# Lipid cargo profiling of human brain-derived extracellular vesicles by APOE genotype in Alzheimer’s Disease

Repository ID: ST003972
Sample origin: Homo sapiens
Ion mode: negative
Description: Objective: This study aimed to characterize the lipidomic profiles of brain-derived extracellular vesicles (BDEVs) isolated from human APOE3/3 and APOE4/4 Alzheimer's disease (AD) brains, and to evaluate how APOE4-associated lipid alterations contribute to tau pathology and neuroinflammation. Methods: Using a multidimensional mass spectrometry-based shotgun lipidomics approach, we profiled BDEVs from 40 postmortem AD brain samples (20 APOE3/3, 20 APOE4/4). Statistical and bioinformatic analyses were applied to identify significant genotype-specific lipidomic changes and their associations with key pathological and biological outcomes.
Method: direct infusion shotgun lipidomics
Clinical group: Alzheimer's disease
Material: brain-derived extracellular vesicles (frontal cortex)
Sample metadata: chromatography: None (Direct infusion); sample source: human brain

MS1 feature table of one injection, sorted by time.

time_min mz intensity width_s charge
0.03 853.509 1.3e5 16 1
0.03 837.583 1.3e5 27 -
0.03 752.559 1.3e5 8 -
0.03 954.929 1.3e5 6 -
0.03 826.490 1.2e5 35 -
0.03 879.673 1.0e5 3 -
0.03 853.848 9.9e4 10 -
0.03 880.612 9.8e4 5 -
0.03 726.946 9.4e4 9 -
0.03 851.660 9.1e4 6 -
0.03 821.858 8.5e4 10 -
0.03 776.438 8.2e4 5 -
0.03 860.595 8.0e4 3 -
0.03 744.955 7.9e4 3 -
0.03 828.505 7.8e4 12 -
0.04 860.675 8.3e4 9 -
0.04 960.938 7.9e4 13 -
0.04 958.922 6.7e4 3 -
0.04 936.843 6.2e4 3 -
0.04 842.551 6.2e4 3 -
0.04 859.628 5.6e4 2 -
0.05 778.539 1.2e5 35 -
0.05 799.531 1.0e5 12 -
0.05 842.628 1.0e5 35 -
0.05 925.927 9.9e4 6 -
0.05 819.616 8.7e4 8 -
0.05 863.613 8.6e4 8 -
0.05 647.467 6.8e4 10 -
0.05 743.443 6.2e4 3 -
0.05 886.654 5.9e4 4 -
0.06 819.493 1.3e5 8 -
0.06 826.941 1.1e5 16 -
0.06 582.284 9.2e4 34 -
0.06 723.517 9.1e4 2 -
0.06 858.929 8.6e4 3 -
0.06 975.923 8.5e4 6 -
0.06 694.475 8.3e4 34 -
0.06 711.479 8.2e4 8 -
0.06 866.659 7.3e4 4 -
0.07 854.936 1.2e5 12 -
0.07 820.934 1.2e5 10 -
0.07 739.510 8.2e4 18 -
0.07 899.531 6.2e4 6 -
0.08 754.943 1.3e5 8 -
0.08 762.506 1.2e5 9 -
0.08 800.508 9.8e4 34 -
0.08 774.966 9.4e4 34 -
0.08 890.687 9.0e4 5 -
0.08 854.522 9.0e4 19 -
0.08 865.504 8.0e4 6 -
0.08 839.642 7.2e4 7 -
0.08 660.236 7.2e4 4 -
0.08 872.641 6.9e4 10 -
0.08 627.533 6.5e4 10 -
0.08 837.624 6.3e4 5 -
0.08 908.925 6.3e4 4 -
0.09 644.503 1.3e5 14 -
0.09 901.628 1.2e5 27 -
0.09 826.679 1.1e5 8 -
0.09 765.528 8.6e4 12 -
0.09 807.537 7.4e4 20 -
0.09 675.942 7.1e4 4 -
0.09 588.957 6.9e4 4 -
0.10 795.520 9.8e4 5 -
0.10 787.856 9.7e4 7 -
0.10 727.529 8.4e4 12 -
0.10 709.441 7.1e4 8 -
0.10 851.527 6.5e4 4 -
0.11 729.384 7.8e4 14 -
0.11 976.931 7.6e4 7 -
0.12 754.538 1.1e5 35 -
0.12 826.561 7.4e4 5 -
0.12 723.519 6.8e4 5 -
0.13 769.519 6.4e4 4 -
0.14 865.574 9.3e4 35 -
0.14 799.566 7.7e4 3 -
0.14 900.527 7.3e4 4 -
0.14 918.544 7.1e4 12 -
0.14 770.365 7.0e4 10 -
0.14 718.539 6.9e4 6 -
0.16 832.514 8.7e4 21 -
0.16 845.611 7.8e4 13 -
0.16 754.576 6.6e4 7 -
0.16 819.519 1.3e5 35 -
0.16 880.498 1.2e5 16 -
0.16 752.560 9.9e4 17 -
0.16 821.518 8.4e4 16 -
0.17 814.525 1.2e5 32 -
0.17 599.321 9.3e4 32 -
0.17 650.368 8.9e4 6 -
0.17 805.543 7.9e4 26 -
0.17 943.804 7.2e4 3 -
0.17 842.549 6.4e4 4 -
0.18 638.368 7.2e4 7 -
0.18 634.336 7.0e4 3 -
0.18 674.368 6.4e4 8 -
0.19 822.529 1.3e5 35 -
0.19 757.503 8.9e4 41 -
0.19 775.937 7.0e4 3 -
0.19 819.536 7.0e4 14 -
0.19 592.362 6.5e4 9 -
0.19 914.505 6.5e4 5 -
0.20 880.611 8.3e4 5 -
0.20 919.675 7.3e4 3 -
0.20 938.835 5.8e4 4 -
0.21 840.533 1.2e5 21 -
0.21 780.517 1.2e5 36 1
0.21 782.532 1.2e5 16 -
0.21 763.511 7.6e4 11 -
0.22 850.558 9.6e4 39 -
0.22 795.520 8.9e4 13 -
0.23 780.570 1.3e5 16 1
0.23 742.334 1.3e5 16 -
0.23 867.596 1.3e5 20 -
0.23 875.679 1.2e5 17 -
0.23 746.514 9.6e4 35 -
0.23 655.564 7.4e4 8 -
0.23 660.555 7.2e4 13 -
0.23 573.495 7.1e4 9 -
0.23 587.319 6.3e4 7 -
0.23 853.848 6.3e4 4 -
0.23 855.506 6.1e4 4 -
0.23 828.539 5.9e4 4 -
0.23 724.529 5.2e4 4 -
0.23 760.551 1.1e5 35 -
0.23 784.511 9.6e4 35 -
0.23 856.500 7.8e4 9 -
0.23 823.628 7.7e4 5 -
0.23 769.519 7.6e4 26 -
0.23 819.553 6.4e4 5 -
0.23 661.547 6.2e4 6 -
0.24 865.504 9.5e4 26 -
0.24 893.538 7.9e4 35 -
0.24 866.521 7.5e4 4 -
0.24 744.955 6.7e4 12 -
0.24 788.582 6.5e4 3 -
0.24 900.528 6.2e4 10 -
0.24 793.504 6.0e4 6 -
0.25 566.443 4.5e4 4 -
0.26 947.515 7.5e4 17 -
0.26 668.576 6.6e4 17 -
0.26 716.298 6.5e4 9 -
0.26 830.553 6.1e4 3 -
0.26 842.549 5.4e4 6 -
0.26 756.555 5.2e4 5 -
0.27 620.357 6.4e4 11 -
0.28 658.572 6.7e4 10 -
0.31 717.528 1.3e5 35 1
0.31 866.660 1.1e5 29 -
0.31 853.580 9.6e4 33 -
0.31 743.488 9.4e4 29 -
0.31 643.555 9.4e4 34 -
0.31 890.687 7.8e4 7 -
0.31 723.981 7.5e4 13 -
0.31 960.937 7.1e4 4 -
0.31 699.479 6.8e4 8 -
0.31 594.379 6.1e4 4 -
0.31 736.405 6.0e4 5 -
0.32 738.505 1.3e5 18 -
0.32 796.515 1.2e5 33 -
0.32 858.625 1.0e5 35 1
0.32 850.524 1.0e5 16 1
0.32 772.536 9.0e4 20 -
0.32 847.663 8.2e4 14 -
0.32 872.639 7.5e4 6 -
0.32 779.521 7.5e4 18 -
0.32 880.610 7.2e4 9 -
0.32 574.497 7.0e4 10 -
0.32 779.544 6.7e4 4 -
0.32 696.374 6.7e4 9 -
0.32 745.523 6.7e4 3 -
0.32 899.530 6.6e4 5 -
0.32 837.624 6.2e4 9 -
0.32 950.534 5.9e4 12 -
0.32 671.344 5.8e4 4 -
0.32 868.535 5.5e4 6 -
0.33 592.362 7.8e4 4 -
0.33 828.537 6.7e4 5 -
0.33 711.479 6.5e4 8 -
0.33 678.363 6.2e4 3 -
0.33 918.544 6.1e4 4 -
0.33 818.629 6.1e4 8 -
0.34 854.503 8.9e4 19 -
0.34 709.442 7.4e4 4 -
0.34 799.567 7.0e4 15 -
0.34 831.525 5.1e4 5 -
0.37 876.589 6.1e4 5 -
0.37 647.466 4.7e4 4 -
0.38 686.604 7.2e4 18 -
0.38 846.622 7.1e4 24 -
0.38 823.566 7.0e4 17 -
0.39 853.847 6.6e4 4 -
0.39 650.368 6.2e4 8 -
0.39 739.004 6.0e4 2 -
0.39 760.949 5.8e4 4 -
0.40 769.571 1.1e5 24 -
0.40 878.668 8.9e4 23 1
0.40 688.267 8.3e4 30 -
0.40 763.527 6.9e4 30 -
0.40 770.365 6.6e4 10 -
